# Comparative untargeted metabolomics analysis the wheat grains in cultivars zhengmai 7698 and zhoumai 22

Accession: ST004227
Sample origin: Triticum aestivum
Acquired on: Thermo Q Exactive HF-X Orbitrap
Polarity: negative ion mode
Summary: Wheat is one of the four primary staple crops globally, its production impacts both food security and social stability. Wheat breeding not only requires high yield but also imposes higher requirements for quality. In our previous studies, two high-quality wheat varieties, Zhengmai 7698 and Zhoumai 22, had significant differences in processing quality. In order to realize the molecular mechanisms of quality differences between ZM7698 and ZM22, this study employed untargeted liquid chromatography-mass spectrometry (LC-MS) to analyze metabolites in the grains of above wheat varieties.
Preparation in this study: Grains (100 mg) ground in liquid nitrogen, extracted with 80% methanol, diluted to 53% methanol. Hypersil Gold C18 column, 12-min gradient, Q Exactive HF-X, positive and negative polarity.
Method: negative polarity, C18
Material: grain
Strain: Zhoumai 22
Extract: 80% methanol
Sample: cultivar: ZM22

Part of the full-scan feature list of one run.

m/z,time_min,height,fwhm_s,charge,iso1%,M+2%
847.3042,5.52,2.3e6,5,-,-,-
281.0253,5.52,2.2e6,33,-,-,-
171.0063,5.52,2.0e6,55,-,-,-
231.0083,5.52,2.0e6,22,-,-,-
529.2296,5.52,2.0e6,5,-,-,-
215.0131,5.52,2.0e6,43,-,-,-
707.2574,5.52,1.8e6,4,-,-,-
343.1193,5.52,1.7e6,3,-,-,-
203.0920,5.52,1.6e6,3,-,-,-
283.1190,5.52,1.5e6,4,-,-,-
521.0894,5.52,1.5e6,2,-,-,-
471.1510,5.52,1.5e6,4,-,-,-
473.1458,5.52,1.4e6,2,-,-,-
209.0453,5.52,1.4e6,12,-,-,-
1121.3354,5.52,1.3e6,5,-,-,-
130.0863,5.53,8.4e6,5,-,-,-
250.9949,5.53,6.8e6,13,-,-,-
211.0972,5.53,4.8e6,5,-,-,-
299.0142,5.53,4.0e6,73,-,-,-
319.0941,5.53,2.6e6,6,-,-,-
387.2029,5.53,2.2e6,17,-,-,-
803.2787,5.53,1.8e6,5,-,-,-
238.0696,5.53,1.6e6,3,-,-,-
873.2833,5.53,1.3e6,4,-,-,-
136.0156,5.54,8.1e6,5,-,-,-
563.1776,5.54,7.7e6,6,1,33,-
162.9977,5.54,6.8e6,18,-,-,-
577.1570,5.54,6.4e6,5,1,30,-
319.0856,5.54,4.7e6,5,-,-,-
245.0932,5.54,4.6e6,5,-,-,-
113.0597,5.54,3.7e6,4,-,-,-
433.1510,5.54,3.6e6,5,-,-,-
227.1287,5.54,3.6e6,8,-,-,-
223.0974,5.54,3.4e6,5,-,-,-
207.0076,5.54,1.8e6,25,-,-,-
230.1397,5.54,1.6e6,3,-,-,-
781.2216,5.54,1.4e6,4,-,-,-
365.1820,5.55,7.2e6,5,1,18,-
163.0393,5.55,6.8e6,5,-,-,-
237.0407,5.55,6.0e6,7,-,-,-
409.2829,5.55,3.7e6,7,-,-,-
745.2359,5.55,3.0e6,5,1,55,-
119.0491,5.55,2.9e6,5,-,-,-
451.0677,5.55,2.5e6,9,-,-,-
251.0925,5.55,2.3e6,5,-,-,-
641.2260,5.55,2.1e6,4,-,-,-
305.1239,5.55,2.0e6,4,-,-,-
501.1974,5.55,1.9e6,4,-,-,-
585.1603,5.55,1.8e6,4,-,-,-
137.0010,5.55,1.7e6,28,-,-,-
481.2299,5.55,1.7e6,5,-,-,-
425.1436,5.55,1.4e6,6,-,-,-
399.0969,5.56,7.7e6,4,-,-,-
268.0807,5.56,4.2e6,5,-,-,-
149.0963,5.56,3.5e6,9,-,-,-
387.1093,5.56,3.5e6,6,-,-,-
428.1564,5.56,2.5e6,4,-,-,-
228.0876,5.56,2.4e6,4,-,-,-
313.0315,5.56,1.7e6,32,-,-,-
180.9913,5.56,1.6e6,4,-,-,-
207.1024,5.56,1.6e6,3,-,-,-
537.1810,5.56,1.4e6,4,-,-,-
221.0454,5.57,5.3e6,5,-,-,-
409.0759,5.57,4.0e6,5,-,-,-
271.0208,5.57,3.3e6,37,-,-,-
178.0265,5.57,2.7e6,4,-,-,-
206.0820,5.57,2.2e6,9,-,-,-
133.0285,5.57,2.1e6,5,-,-,-
151.1120,5.57,2.1e6,3,-,-,-
291.1452,5.57,1.8e6,2,-,-,-
135.0441,5.57,1.7e6,8,-,-,-
931.2889,5.57,1.4e6,4,-,-,-
147.0806,5.58,9.1e6,5,-,-,-
165.0914,5.58,6.9e6,4,-,-,-
158.0815,5.58,6.3e6,6,-,-,-
715.2255,5.58,6.0e6,5,1,40,-
257.0046,5.58,5.6e6,49,-,-,-
357.0983,5.58,5.3e6,6,-,-,-
280.0828,5.58,5.0e6,4,-,-,-
423.1879,5.58,3.8e6,5,-,-,-
401.0878,5.58,3.6e6,5,-,-,-
429.2133,5.58,3.5e6,15,-,-,-
378.1772,5.58,3.3e6,6,-,-,-
491.1201,5.58,2.8e6,4,-,-,-
234.9835,5.58,2.5e6,7,-,-,-
125.0597,5.58,2.1e6,4,-,-,-
529.2060,5.58,2.1e6,2,-,-,-
149.0599,5.58,1.8e6,5,-,-,-
363.1303,5.58,1.8e6,5,-,-,-
595.3244,5.58,1.8e6,8,-,-,-
567.1879,5.58,1.7e6,5,-,-,-
164.0709,5.58,1.7e6,10,-,-,-
175.0757,5.58,1.7e6,3,-,-,-
1273.3812,5.58,1.6e6,4,-,-,-
151.0756,5.58,1.5e6,4,-,-,-
173.0965,5.58,1.5e6,2,-,-,-
691.2650,5.58,1.4e6,3,-,-,-
389.0837,5.58,1.4e6,2,-,-,-
159.0059,5.58,1.3e6,33,-,-,-
429.2974,5.58,1.3e6,5,-,-,-
593.1523,5.59,6.1e6,5,1,31,-
771.2518,5.59,5.8e6,5,1,39,24
471.1850,5.59,5.7e6,5,1,21,-
385.0936,5.59,4.3e6,4,-,-,-
549.2925,5.59,4.0e6,21,-,-,-
981.2654,5.59,3.9e6,5,1,44,-
685.2168,5.59,3.1e6,5,1,42,-
1155.3952,5.59,2.9e6,5,1,57,-
613.1549,5.59,2.8e6,5,-,-,-
354.1019,5.59,2.7e6,4,-,-,-
705.2423,5.59,2.4e6,5,-,-,-
214.1082,5.59,2.3e6,5,-,-,-
425.2663,5.59,2.1e6,26,-,-,-
521.1305,5.59,1.9e6,4,-,-,-
444.2609,5.59,1.6e6,11,-,-,-
1139.3609,5.59,1.6e6,4,-,-,-
735.2152,5.59,1.5e6,6,-,-,-
571.3245,5.59,1.4e6,5,-,-,-
345.0375,5.59,1.4e6,23,-,-,-
741.2413,5.60,7.9e6,5,1,38,-
623.1627,5.60,6.4e6,5,1,33,-
174.9977,5.60,4.1e6,18,-,-,-
417.1199,5.60,3.5e6,5,-,-,-
613.3349,5.60,3.0e6,6,-,-,-
519.1513,5.60,2.9e6,3,-,-,-
192.0661,5.60,2.1e6,4,-,-,-
657.2194,5.60,1.9e6,4,-,-,-
1109.3510,5.60,1.9e6,5,-,-,-
809.2645,5.60,1.9e6,5,-,-,-
727.2619,5.60,1.8e6,6,-,-,-
207.0659,5.60,1.6e6,4,-,-,-
657.3252,5.60,1.6e6,4,-,-,-
641.3305,5.60,1.6e6,4,-,-,-
280.9526,5.60,1.4e6,2,-,-,-
629.2251,5.60,1.3e6,3,-,-,-
437.2762,5.61,7.9e6,9,1,23,-
597.3397,5.61,4.4e6,6,1,32,-
437.1668,5.61,4.1e6,5,-,-,-
1327.3926,5.61,3.6e6,5,1,76,39
469.1704,5.61,2.8e6,9,-,-,-
204.0663,5.61,2.2e6,4,-,-,-
392.1718,5.61,2.2e6,3,-,-,-
405.2510,5.61,1.8e6,19,-,-,-
471.1281,5.61,1.5e6,3,-,-,-
159.0655,5.62,4.5e6,5,-,-,-
255.0260,5.62,3.3e6,29,-,-,-
965.3088,5.62,2.4e6,5,1,60,-
757.2722,5.62,2.0e6,5,-,-,-
269.1396,5.62,1.9e6,12,-,-,-
439.1828,5.62,1.9e6,4,-,-,-
335.1716,5.62,1.7e6,5,-,-,-
493.2295,5.62,1.5e6,16,-,-,-
179.0346,5.62,1.5e6,5,-,-,-
517.1389,5.63,3.5e6,5,-,-,-
215.0922,5.63,2.8e6,5,-,-,-
443.1928,5.63,2.8e6,10,-,-,-
283.1187,5.63,2.4e6,6,-,-,-
383.1137,5.63,2.0e6,6,-,-,-
627.2087,5.63,1.8e6,5,-,-,-
711.2304,5.63,1.7e6,5,-,-,-
801.2617,5.63,1.3e6,3,-,-,-
273.0168,5.63,8.9e6,29,-,-,-
597.1987,5.63,4.0e6,6,1,31,-
447.1667,5.63,1.7e6,4,-,-,-
525.2555,5.63,1.4e6,2,-,-,-
769.2365,5.63,1.4e6,3,-,-,-
467.1537,5.64,7.3e6,5,1,19,-
274.9952,5.64,5.2e6,51,-,-,-
441.1172,5.64,4.4e6,5,-,-,-
236.9792,5.64,4.2e6,15,-,-,-
371.1139,5.64,4.0e6,6,-,-,-
195.0631,5.64,3.5e6,4,-,-,-
175.1122,5.64,3.1e6,6,-,-,-
177.0551,5.64,2.9e6,4,-,-,-
401.1243,5.64,2.4e6,6,-,-,-
329.1398,5.64,2.4e6,4,-,-,-
435.2608,5.64,2.3e6,27,-,-,-
421.1488,5.64,2.1e6,5,-,-,-
223.1450,5.64,2.1e6,13,-,-,-
435.1875,5.64,1.9e6,5,-,-,-
502.2662,5.64,1.7e6,12,-,-,-
1011.3528,5.64,1.7e6,5,-,-,-
239.1399,5.64,1.6e6,13,-,-,-
575.2717,5.64,1.6e6,3,-,-,-
583.2194,5.64,1.5e6,6,-,-,-
162.0314,5.64,1.4e6,2,-,-,-
371.1349,5.65,6.0e6,5,1,19,-
441.1768,5.65,4.3e6,5,-,-,-
353.1031,5.65,3.1e6,5,-,-,-
132.9896,5.65,2.9e6,56,-,-,-
317.1607,5.65,2.9e6,6,-,-,-
407.2538,5.65,2.6e6,10,-,-,-
147.0443,5.65,2.4e6,5,-,-,-
625.1933,5.65,2.0e6,5,-,-,-
343.0823,5.65,2.0e6,5,-,-,-
311.1177,5.65,1.8e6,3,-,-,-
579.3393,5.66,8.5e6,7,1,30,27
389.2447,5.66,4.6e6,5,1,27,-
327.1240,5.66,3.7e6,5,-,-,-
623.3294,5.66,3.3e6,8,-,-,-
